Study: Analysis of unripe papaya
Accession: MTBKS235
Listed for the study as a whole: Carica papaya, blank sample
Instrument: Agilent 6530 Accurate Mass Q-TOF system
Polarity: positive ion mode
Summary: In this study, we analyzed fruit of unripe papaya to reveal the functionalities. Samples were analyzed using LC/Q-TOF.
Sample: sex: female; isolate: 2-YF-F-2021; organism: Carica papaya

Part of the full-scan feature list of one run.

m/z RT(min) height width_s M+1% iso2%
247.185 16.51 1.3e3 8 - -
158.002 16.51 1.4e3 2 - -
239.075 16.52 1.5e3 1 - -
655.410 16.52 1.4e3 8 - -
158.002 16.55 1.8e3 7 - -
103.955 16.57 1.3e3 4 - -
128.023 16.57 1.3e3 31 - -
112.006 16.60 2.1e3 32 - -
384.090 16.62 1.2e3 7 31 -
152.036 16.65 1.2e3 40 - -
256.188 16.66 1.5e3 10 - -
245.183 16.67 2.1e3 4 - -
151.948 16.67 1.3e3 56 - -
222.147 16.68 1.2e3 5 - -
339.096 16.70 1.2e3 5 - -
491.344 16.72 3.3e3 4 - -
223.987 16.73 1.7e3 45 - -
158.001 16.76 1.4e3 8 - -
158.964 16.79 2.6e3 2 - -
182.967 16.79 1.3e3 3 - -
198.938 16.79 1.2e3 7 - -
157.999 16.79 1.2e3 2 - -
292.081 16.82 2.9e3 4 - -
477.303 16.93 1.3e3 3 39 -
128.022 16.97 1.2e3 2 - -
158.963 16.97 2.9e3 34 - -
128.024 16.99 1.2e3 29 - -
247.181 17.02 1.5e3 5 - -
158.001 17.03 1.4e3 20 - -
158.961 17.04 2.6e3 2 - -
140.952 17.04 1.2e3 17 - -
247.177 17.07 1.2e3 3 - -
254.176 17.09 1.7e3 4 - -
507.341 17.10 1.3e3 5 52 -
134.043 17.10 1.2e3 5 - -
254.172 17.10 1.7e3 4 30 -
255.183 17.12 1.9e3 3 - -
182.965 17.15 1.7e3 2 - -
198.940 17.17 1.4e3 5 - -
143.000 17.18 2.4e3 58 - -
